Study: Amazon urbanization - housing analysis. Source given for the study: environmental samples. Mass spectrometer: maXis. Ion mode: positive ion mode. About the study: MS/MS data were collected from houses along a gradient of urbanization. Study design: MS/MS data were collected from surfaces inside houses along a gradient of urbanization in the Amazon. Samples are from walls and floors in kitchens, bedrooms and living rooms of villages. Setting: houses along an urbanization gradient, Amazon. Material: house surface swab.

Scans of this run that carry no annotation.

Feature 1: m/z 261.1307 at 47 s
108.9577; 7.1 / 128.0204; 7.1 / 143.1079; 10.6 / 153.0675; 7.9 / 166.9841; 8.3 / 183.0978; 9.8 / 197.0156; 7.5 / 197.0686; 7.1 / 218.1355; 6.8 / 221.0727; 7.5 / 227.1671; 6.9 / 242.0377; 7.0 / 249.0687; 7.1 / 261.1313; 100.0

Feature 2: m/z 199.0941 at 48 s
93.0693; 17.7 / 95.0835; 18.7 / 109.1010; 17.4 / 121.0635; 23.3 / 124.1098; 17.1 / 127.0371; 27.9 / 133.0582; 22.0 / 145.0487; 20.2 / 170.0319; 18.2 / 181.0840; 32.2 / 182.0610; 17.4 / 182.0905; 22.3 / 189.0671; 17.1 / 199.0954; 100.0

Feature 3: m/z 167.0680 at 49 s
82.0236; 23.4 / 93.0712; 25.5 / 96.0463; 23.0 / 120.0813; 43.4 / 125.0588; 26.4 / 125.9906; 25.5 / 137.0527; 28.9 / 141.0520; 33.6 / 142.9995; 24.7 / 144.9938; 27.7 / 149.0551; 23.0 / 149.9664; 51.1 / 151.0940; 23.4 / 167.0667; 100.0

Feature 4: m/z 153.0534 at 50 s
90.0618; 21.3 / 97.0288; 32.8 / 102.9846; 23.8 / 107.0817; 23.4 / 111.0470; 28.1 / 111.0785; 21.3 / 124.0235; 27.7 / 125.0582; 41.3 / 126.9677; 26.0 / 131.0228; 30.2 / 135.0516; 23.0 / 135.0724; 28.5 / 135.1030; 32.8 / 153.0522; 100.0

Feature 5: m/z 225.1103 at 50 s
113.1012; 14.3 / 127.1133; 16.5 / 159.9716; 14.7 / 163.1098; 12.1 / 165.1294; 12.7 / 165.9710; 16.4 / 167.0793; 12.5 / 170.0760; 13.0 / 178.0808; 14.7 / 189.0995; 12.1 / 202.0790; 12.1 / 207.1007; 24.1 / 214.0705; 14.7 / 225.1084; 100.0

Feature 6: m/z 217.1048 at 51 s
95.0872; 6.5 / 121.0963; 6.8 / 139.1131; 6.5 / 144.0856; 6.4 / 149.9573; 7.0 / 152.9888; 6.2 / 155.1034; 7.0 / 157.0913; 6.4 / 171.0626; 7.8 / 172.0938; 6.8 / 172.9581; 6.5 / 181.0859; 6.5 / 183.1006; 14.8 / 217.1046; 100.0

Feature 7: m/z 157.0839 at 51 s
94.0750; 18.2 / 97.0621; 16.4 / 100.0143; 18.5 / 111.0789; 24.4 / 112.0485; 13.7 / 115.0802; 17.1 / 124.0311; 15.5 / 133.0192; 12.3 / 138.0132; 12.5 / 139.0747; 25.7 / 139.0920; 13.2 / 140.0291; 15.3 / 141.0880; 35.3 / 157.0845; 100.0

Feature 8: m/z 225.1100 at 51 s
99.0461; 29.4 / 99.0820; 13.3 / 121.1051; 14.1 / 127.1178; 22.4 / 136.0746; 12.1 / 145.0534; 11.6 / 149.0979; 14.6 / 149.1332; 12.1 / 183.0091; 12.5 / 183.1006; 18.5 / 201.0411; 12.5 / 207.1338; 17.4 / 209.1543; 17.6 / 225.1101; 100.0

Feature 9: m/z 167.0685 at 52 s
84.9599; 31.4 / 95.0823; 29.2 / 96.0619; 30.9 / 97.0249; 29.2 / 105.0679; 34.0 / 107.0828; 30.3 / 121.0985; 34.6 / 124.0899; 38.3 / 125.0929; 35.1 / 125.9973; 31.4 / 132.0488; 50.0 / 139.9844; 30.3 / 151.0720; 29.8 / 167.0701; 100.0

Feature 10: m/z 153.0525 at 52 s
95.0494; 46.3 / 110.0708; 44.3 / 113.0229; 48.3 / 113.0609; 47.0 / 121.0526; 45.6 / 121.0701; 47.7 / 125.0619; 73.1 / 130.0483; 43.6 / 134.0507; 45.6 / 135.1018; 100.0 / 136.0421; 51.7 / 139.0123; 40.9 / 143.0399; 47.7 / 153.0557; 91.3

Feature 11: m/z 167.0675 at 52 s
92.0479; 30.7 / 96.0462; 33.1 / 107.0096; 33.1 / 107.0891; 26.5 / 108.0714; 28.4 / 109.0657; 59.1 / 124.0866; 26.1 / 125.0973; 29.6 / 125.9852; 24.9 / 137.0526; 23.7 / 149.0964; 39.7 / 150.0571; 28.0 / 151.1012; 28.4 / 167.0693; 100.0

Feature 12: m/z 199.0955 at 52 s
85.0269; 56.3 / 103.0773; 42.1 / 111.0449; 53.3 / 121.0635; 59.9 / 139.0404; 37.6 / 145.0496; 35.0 / 153.0896; 34.0 / 155.0836; 34.5 / 159.0638; 34.5 / 178.0781; 33.0 / 180.0360; 36.5 / 181.0852; 80.2 / 191.0811; 33.5 / 199.0923; 100.0

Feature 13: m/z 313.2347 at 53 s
99.1156; 15.8 / 107.0446; 15.3 / 107.0837; 19.2 / 125.0951; 15.6 / 149.0555; 15.6 / 153.0060; 17.5 / 157.0814; 21.7 / 181.0805; 34.5 / 183.0629; 19.0 / 183.0990; 95.1 / 189.1322; 17.8 / 232.0357; 15.8 / 269.1063; 16.3 / 313.2340; 100.0

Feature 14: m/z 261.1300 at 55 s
143.1078; 15.2 / 161.0494; 13.7 / 166.0968; 13.9 / 177.0184; 15.4 / 181.0509; 16.1 / 190.0902; 14.3 / 203.0032; 15.2 / 204.0079; 13.9 / 214.1807; 16.5 / 215.0877; 18.1 / 227.1658; 14.8 / 238.9362; 15.9 / 244.1609; 15.4 / 261.1325; 100.0

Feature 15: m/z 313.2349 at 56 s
139.0403; 14.0 / 157.0836; 17.2 / 179.0982; 12.8 / 183.0735; 13.0 / 183.0972; 21.5 / 184.1025; 20.2 / 192.0440; 12.8 / 192.0743; 12.6 / 204.0647; 12.6 / 217.1616; 13.2 / 233.0299; 14.0 / 249.0843; 15.1 / 250.2214; 13.2 / 313.2355; 100.0

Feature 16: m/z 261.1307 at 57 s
116.0461; 9.9 / 145.0560; 11.5 / 155.1479; 8.0 / 157.1477; 8.8 / 163.0259; 8.4 / 181.0858; 8.3 / 210.1529; 9.2 / 217.0767; 9.0 / 225.1527; 8.1 / 227.0928; 9.4 / 245.0035; 11.5 / 245.0751; 9.4 / 251.1059; 8.7 / 261.1311; 100.0

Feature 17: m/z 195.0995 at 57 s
89.0617; 49.4 / 133.0627; 24.7 / 136.0748; 19.0 / 149.0597; 23.4 / 151.1161; 20.6 / 153.0519; 32.6 / 153.9550; 20.3 / 171.9946; 19.0 / 172.0911; 23.1 / 174.0736; 27.2 / 175.0376; 22.5 / 185.0857; 26.6 / 187.0817; 20.9 / 195.1015; 100.0

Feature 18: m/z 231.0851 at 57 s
93.0692; 15.9 / 97.9933; 18.0 / 123.1151; 13.0 / 133.1062; 14.6 / 153.0527; 17.2 / 153.0994; 16.3 / 171.1015; 23.4 / 172.0948; 20.3 / 173.1019; 16.5 / 184.0972; 13.2 / 209.0505; 15.3 / 211.0472; 14.4 / 223.0842; 14.6 / 231.0860; 100.0

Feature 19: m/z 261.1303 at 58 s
117.0354; 7.5 / 142.0855; 8.7 / 169.0558; 7.5 / 170.9767; 8.6 / 182.0608; 11.2 / 184.1079; 9.2 / 198.0717; 10.4 / 209.1626; 7.9 / 213.0563; 7.9 / 214.1196; 8.0 / 225.1078; 7.1 / 227.1275; 10.2 / 238.8409; 8.3 / 261.1312; 100.0

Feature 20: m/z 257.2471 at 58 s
89.0585; 26.1 / 91.0511; 31.0 / 101.0587; 27.0 / 114.0905; 30.1 / 127.0751; 26.1 / 145.1182; 27.4 / 161.1049; 25.7 / 175.0270; 31.0 / 192.9597; 27.4 / 193.0536; 26.1 / 221.1671; 29.2 / 223.0129; 27.0 / 227.0808; 28.3 / 257.2494; 100.0

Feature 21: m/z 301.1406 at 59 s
83.0875; 30.6 / 113.0587; 58.3 / 125.0995; 31.1 / 135.0421; 28.6 / 137.0565; 37.4 / 155.0043; 35.9 / 157.0838; 44.7 / 197.0378; 30.6 / 197.9682; 32.5 / 215.0910; 34.5 / 238.2238; 43.2 / 261.0469; 30.1 / 272.0657; 32.5 / 301.1371; 100.0

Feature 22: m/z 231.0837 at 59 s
86.0583; 12.1 / 87.0422; 21.2 / 141.0966; 16.9 / 149.0529; 12.3 / 157.0813; 12.7 / 165.0883; 15.0 / 172.0979; 19.5 / 176.1201; 12.1 / 207.1318; 12.1 / 209.0130; 12.1 / 212.0880; 12.5 / 214.1428; 13.1 / 215.1593; 12.7 / 231.0841; 100.0

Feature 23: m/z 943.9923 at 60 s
206.9944; 37.2 / 349.1222; 39.0 / 401.0379; 32.6 / 569.2015; 33.7 / 606.1078; 29.7 / 626.0025; 27.3 / 638.4843; 30.2 / 641.0186; 45.9 / 645.5262; 33.1 / 676.9637; 28.5 / 705.1677; 27.3 / 713.1087; 30.2 / 919.9784; 30.2 / 943.9943; 100.0

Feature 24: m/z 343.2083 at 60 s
115.0438; 14.2 / 129.0593; 13.4 / 157.0850; 10.7 / 174.1154; 10.4 / 181.0829; 17.3 / 183.0666; 12.4 / 183.0989; 100.0 / 188.0590; 11.0 / 211.0961; 10.6 / 213.1142; 10.1 / 218.0412; 11.0 / 238.0733; 11.0 / 257.0663; 10.1 / 284.2967; 12.0

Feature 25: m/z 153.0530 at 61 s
89.0588; 20.8 / 91.0510; 20.1 / 91.0738; 20.1 / 93.0356; 25.4 / 102.0323; 26.2 / 106.0748; 31.5 / 113.0650; 32.3 / 124.0720; 30.1 / 125.0599; 24.4 / 129.0187; 21.9 / 133.0741; 22.2 / 135.0783; 42.3 / 135.0997; 82.4 / 153.0535; 100.0

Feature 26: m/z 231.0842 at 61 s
125.0327; 11.4 / 129.0864; 11.7 / 137.0667; 11.9 / 165.0577; 12.2 / 171.0728; 11.0 / 172.0971; 44.2 / 175.0664; 11.5 / 186.0823; 12.2 / 186.9919; 11.4 / 195.1031; 18.1 / 195.9621; 12.2 / 213.1229; 10.5 / 220.0686; 14.5 / 231.0840; 100.0

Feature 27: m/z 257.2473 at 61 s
101.0047; 30.4 / 112.0505; 27.6 / 121.0984; 26.0 / 133.0649; 27.6 / 149.0335; 25.6 / 157.0803; 29.6 / 174.1627; 27.2 / 178.0806; 30.0 / 181.0576; 29.2 / 191.0813; 27.2 / 200.0153; 25.6 / 217.0883; 28.0 / 239.1500; 31.6 / 257.2493; 100.0

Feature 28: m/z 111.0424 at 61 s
79.0177; 24.3 / 93.0672; 25.5 / 96.0052; 25.1 / 99.0166; 14.5 / 106.0165; 20.4 / 111.0446; 100.0

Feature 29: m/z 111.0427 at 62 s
87.0043; 32.4 / 95.0125; 27.5 / 99.0128; 24.7 / 111.0441; 100.0

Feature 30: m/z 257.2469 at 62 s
95.0852; 40.8 / 107.0877; 37.3 / 111.0804; 37.9 / 136.1232; 42.6 / 151.0083; 36.7 / 153.0896; 40.2 / 161.0520; 40.8 / 186.0444; 37.9 / 197.0462; 35.5 / 197.0825; 42.6 / 210.1183; 46.8 / 215.0720; 47.3 / 239.1444; 56.8 / 257.2461; 100.0
